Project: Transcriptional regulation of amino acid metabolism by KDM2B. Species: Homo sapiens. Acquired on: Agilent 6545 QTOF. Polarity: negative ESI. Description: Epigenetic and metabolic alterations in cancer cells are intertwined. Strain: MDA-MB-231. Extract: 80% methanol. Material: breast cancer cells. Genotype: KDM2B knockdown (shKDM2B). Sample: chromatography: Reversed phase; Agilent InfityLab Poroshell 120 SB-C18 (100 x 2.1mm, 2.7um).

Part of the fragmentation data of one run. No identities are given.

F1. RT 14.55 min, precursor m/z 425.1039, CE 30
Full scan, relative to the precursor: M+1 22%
58.9583; I=13
59.9955; I=14
204.9881; I=21
278.9841; I=20
324.9883; I=51
340.9814; I=19
344.9940; I=32
353.9472; I=16
356.9793; I=16
364.9810; I=114
372.3719; I=16
381.1101; I=999
382.1141; I=130
384.9810; I=101
404.9843; I=80
425.1056; I=434

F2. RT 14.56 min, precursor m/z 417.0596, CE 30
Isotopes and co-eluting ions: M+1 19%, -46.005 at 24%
69.9904; I=84
149.0271; I=29
185.0596; I=64
228.9901; I=36
248.9959; I=76
259.0786; I=36
261.0912; I=260
272.9963; I=82
290.9867; I=76
293.0027; I=46
305.0804; I=106
336.9917; I=40
345.0724; I=461
346.0784; I=44
349.0705; I=257
356.9761; I=296
359.0869; I=37
371.0528; I=999
372.0586; I=97
376.9822; I=223
389.0588; I=107
396.9860; I=183

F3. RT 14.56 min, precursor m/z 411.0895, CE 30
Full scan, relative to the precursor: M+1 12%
93.0330; I=94
93.9210; I=81
112.9837; I=112
185.0596; I=324
254.9864; I=181
259.0746; I=129
261.0914; I=999
262.0949; I=143
305.0806; I=395
310.9978; I=92
322.9915; I=126
330.9826; I=218
342.9849; I=84
349.0700; I=793
350.9851; I=404
370.9854; I=217
390.9801; I=402

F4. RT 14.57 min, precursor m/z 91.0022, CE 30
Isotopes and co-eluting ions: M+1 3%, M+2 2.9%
67.4560; I=598
71.4519; I=999
74.2856; I=543

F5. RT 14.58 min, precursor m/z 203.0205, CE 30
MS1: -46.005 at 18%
96.9584; I=25
116.9945; I=12
129.0197; I=75
130.0166; I=180
148.0262; I=12
156.0185; I=16
157.0152; I=349
158.0108; I=999
160.0269; I=16
173.0269; I=10
174.0242; I=14
182.9859; I=21

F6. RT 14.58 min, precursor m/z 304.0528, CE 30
93.0330; I=84
130.0152; I=166
131.0123; I=89
144.0313; I=84
145.0284; I=86
172.0317; I=67
173.0268; I=645
174.0240; I=804
175.0193; I=162
185.0596; I=470
216.9904; I=117
220.9829; I=75
243.0307; I=124
244.9830; I=156
259.0746; I=147
260.0464; I=74
261.0912; I=999
264.9923; I=117
282.9778; I=92
284.9978; I=134
286.0412; I=347
287.0391; I=475

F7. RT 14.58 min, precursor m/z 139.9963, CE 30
53.2980; I=811
56.2973; I=959
57.3941; I=999
64.0091; I=935
86.0531; I=882
106.6986; I=839

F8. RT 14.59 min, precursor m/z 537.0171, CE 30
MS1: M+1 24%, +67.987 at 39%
69.8806; I=775
322.9915; I=143
340.9814; I=187
349.0716; I=225
352.9811; I=663
366.9788; I=118
370.0857; I=131
372.9906; I=999
373.9925; I=123
390.9803; I=182
392.9949; I=689
410.9951; I=123
413.0019; I=276
416.9871; I=345
428.9997; I=142
436.9898; I=327
449.1436; I=578
456.9905; I=277
476.9898; I=344
486.5885; I=126
496.9944; I=305
516.9882; I=178

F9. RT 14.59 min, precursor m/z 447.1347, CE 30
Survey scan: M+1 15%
68.9942; I=14
96.9683; I=32
278.9841; I=16
283.0004; I=21
300.9876; I=19
303.0086; I=18
318.9824; I=17
320.9966; I=15
322.9915; I=20
340.9814; I=27
349.0716; I=15
358.9901; I=20
366.9854; I=29
378.9812; I=17
386.9926; I=17
406.9784; I=30
426.9841; I=54
447.1360; I=999

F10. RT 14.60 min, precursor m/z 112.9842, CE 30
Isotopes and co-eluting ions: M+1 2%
68.9942; I=999
71.9854; I=34
95.7118; I=19
112.9837; I=58

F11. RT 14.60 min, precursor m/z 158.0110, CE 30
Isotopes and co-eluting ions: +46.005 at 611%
65.0599; I=23
87.0059; I=23
92.9938; I=64
97.0644; I=36
102.9868; I=56
105.0158; I=45
112.0048; I=23
113.0589; I=68
114.9874; I=110
116.1386; I=23
129.0198; I=101
130.0153; I=999
131.0123; I=853
139.1191; I=22
158.0108; I=250

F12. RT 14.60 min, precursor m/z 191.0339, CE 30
58.9932; I=152
87.0074; I=13
87.9242; I=50
101.9509; I=11
102.9473; I=999
103.9188; I=40
105.0158; I=38
111.0074; I=53
127.0168; I=23
129.0198; I=33
130.0155; I=79
131.0123; I=22
133.0105; I=12
142.9910; I=29
145.0119; I=16
146.9373; I=359
160.8403; I=29
170.9865; I=55
174.0221; I=24

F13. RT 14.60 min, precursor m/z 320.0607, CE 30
130.0166; I=369
131.0123; I=400
173.0269; I=182
174.0238; I=982
175.0189; I=999
182.9855; I=192
188.0398; I=727
189.0363; I=489
204.9881; I=182
232.9857; I=202
234.9989; I=149
244.0292; I=149
254.9864; I=266
258.0453; I=200
260.9996; I=160
276.0549; I=273
278.9841; I=263
288.0338; I=360
298.9917; I=199
300.9876; I=157
302.0493; I=796
303.0486; I=242

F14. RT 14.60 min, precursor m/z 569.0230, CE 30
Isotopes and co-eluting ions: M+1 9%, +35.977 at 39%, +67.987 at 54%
170.9857; I=160
185.0644; I=150
329.7921; I=161
364.9859; I=823
384.9899; I=999
402.9819; I=229
403.9890; I=167
404.9930; I=922
424.9996; I=327
428.9828; I=295
448.9892; I=341
468.9894; I=517
488.9899; I=209
508.9985; I=261
529.0010; I=224

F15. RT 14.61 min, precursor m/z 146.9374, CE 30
70.9397; I=999
101.9557; I=512
102.9472; I=626

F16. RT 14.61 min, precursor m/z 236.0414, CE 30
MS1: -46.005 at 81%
62.9978; I=34
78.9574; I=62
89.0041; I=45
102.9995; I=360
104.0195; I=79
105.0156; I=179
132.9901; I=57
151.0175; I=37
152.9959; I=131
159.0083; I=75
170.9857; I=61
174.0248; I=156
175.0194; I=176
189.0363; I=142
190.0362; I=63
194.9862; I=40
197.0031; I=70
214.9942; I=110
217.0330; I=257
218.0308; I=999
219.0263; I=524

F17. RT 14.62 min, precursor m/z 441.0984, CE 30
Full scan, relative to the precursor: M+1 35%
102.9779; I=10
266.9879; I=13
286.8505; I=10
316.9789; I=70
336.9859; I=22
340.9874; I=28
352.9828; I=21
361.0050; I=15
379.1002; I=15
380.0120; I=11
380.9835; I=29
397.1077; I=431
398.1082; I=41
400.9818; I=51
420.9875; I=49
431.9903; I=12
441.0996; I=999

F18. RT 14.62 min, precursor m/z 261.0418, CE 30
129.0198; I=247
130.0166; I=999
131.0122; I=619
184.0514; I=32
216.0377; I=29
217.0357; I=173
218.0308; I=243
219.0262; I=30
240.9881; I=10
242.0347; I=14
243.0308; I=93
244.0290; I=83

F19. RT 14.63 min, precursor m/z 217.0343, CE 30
85.0125; I=6
86.0084; I=54
87.0052; I=74
96.9583; I=5
106.9761; I=5
130.0152; I=11
133.0090; I=8
143.0364; I=11
144.0316; I=30
152.9959; I=6
171.0307; I=31
172.0274; I=97
199.0223; I=22
200.0194; I=39
217.0328; I=999

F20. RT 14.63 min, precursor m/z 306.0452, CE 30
96.9584; I=257
130.0166; I=154
131.0123; I=201
145.0284; I=34
173.0270; I=141
174.0244; I=828
175.0193; I=999
185.0596; I=71
216.9873; I=42
218.0310; I=40
220.9829; I=31
243.0307; I=54
244.0287; I=130
245.0229; I=63
261.0910; I=114
262.0385; I=187
263.0351; I=91
264.9882; I=44
266.9872; I=157
287.0392; I=234
288.0335; I=633
289.0327; I=189

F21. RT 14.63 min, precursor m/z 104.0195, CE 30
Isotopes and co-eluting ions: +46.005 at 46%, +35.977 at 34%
58.2916; I=904
70.3332; I=839
72.9514; I=999
87.1477; I=819

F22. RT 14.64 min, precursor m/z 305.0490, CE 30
70.9465; I=36
130.0168; I=153
131.0122; I=123
154.9915; I=44
173.0268; I=379
174.0243; I=999
175.0193; I=480
181.0060; I=45
185.0596; I=54
216.9873; I=54
218.0310; I=43
220.9829; I=66
243.0307; I=91
244.0292; I=75
244.9822; I=120
261.0922; I=183
262.0376; I=164
264.9906; I=149
284.9978; I=82
286.0412; I=106
287.0392; I=470
288.0337; I=385

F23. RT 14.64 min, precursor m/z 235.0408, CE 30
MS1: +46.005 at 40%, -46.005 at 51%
89.0036; I=175
102.0036; I=148
102.9997; I=999
104.0195; I=108
105.0158; I=83
130.9938; I=79
145.0268; I=79
150.9999; I=68
159.0064; I=88
166.9917; I=58
170.9857; I=81
173.0269; I=60
174.0221; I=146
175.0193; I=47
188.0394; I=128
189.0359; I=342
191.0140; I=77
194.9888; I=127
214.9939; I=233
216.0385; I=76
217.0330; I=485
218.0310; I=637

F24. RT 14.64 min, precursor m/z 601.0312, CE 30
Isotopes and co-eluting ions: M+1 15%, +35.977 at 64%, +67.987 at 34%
72.9526; I=115
89.8787; I=102
112.9848; I=135
140.0828; I=121
184.9236; I=122
214.9165; I=106
237.0002; I=120
256.9831; I=131
376.9790; I=591
390.9803; I=192
396.9858; I=999
416.9951; I=772
437.0071; I=452
456.9998; I=140
500.9802; I=164
520.9804; I=146

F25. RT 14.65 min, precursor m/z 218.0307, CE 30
86.0085; I=28
87.0051; I=59
144.0313; I=27
145.0285; I=25
171.0302; I=5
172.0273; I=65
173.0243; I=77
198.9823; I=6
200.0190; I=19
201.0158; I=16
218.0310; I=999

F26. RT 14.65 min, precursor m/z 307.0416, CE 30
96.9584; I=720
130.0158; I=89
131.0121; I=217
174.0242; I=380
175.0193; I=999
218.0310; I=62
219.0268; I=39
244.0256; I=81
245.0227; I=120
262.0395; I=107
263.0347; I=115
266.9867; I=283
286.9933; I=82
288.0336; I=354
289.0327; I=398

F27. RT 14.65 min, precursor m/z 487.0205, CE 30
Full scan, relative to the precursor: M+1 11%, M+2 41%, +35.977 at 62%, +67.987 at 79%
89.0209; I=157
219.9428; I=156
221.9646; I=133
224.9971; I=156
302.9886; I=401
316.9817; I=211
322.9925; I=999
340.9874; I=300
342.9969; I=579
356.9793; I=169
363.0107; I=185
366.9854; I=192
386.9926; I=331
391.8690; I=145
406.9862; I=533
426.9924; I=637
446.9926; I=326
466.9921; I=335

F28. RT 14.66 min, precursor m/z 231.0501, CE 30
68.9942; I=12
86.0084; I=56
87.0051; I=67
96.9583; I=11
99.9243; I=55
101.0209; I=25
102.0036; I=17
115.9193; I=31
131.0123; I=12
144.0313; I=20
144.9225; I=14
164.1127; I=12
170.9878; I=16
182.9855; I=19
187.8707; I=25
190.9915; I=38
200.0194; I=11
202.8859; I=15
210.9818; I=35
213.8684; I=15
214.0346; I=21
231.0514; I=999

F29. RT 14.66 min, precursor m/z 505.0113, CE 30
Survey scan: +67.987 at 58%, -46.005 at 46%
108.9897; I=115
111.9407; I=103
158.9228; I=144
182.9104; I=123
262.1512; I=113
324.0180; I=144
328.9813; I=192
340.9802; I=999
360.9880; I=572
376.9808; I=169
378.9812; I=186
380.9905; I=343
384.9858; I=149
396.9879; I=174
404.9766; I=225
419.0055; I=114
424.9913; I=425
444.9915; I=256
464.9884; I=420
484.9941; I=251

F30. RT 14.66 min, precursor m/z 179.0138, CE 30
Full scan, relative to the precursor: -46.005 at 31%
72.9544; I=41
88.0067; I=42
89.0041; I=52
92.9947; I=99
103.0007; I=156
124.8586; I=41
132.0119; I=396
133.0087; I=999
150.9524; I=78
179.0108; I=222
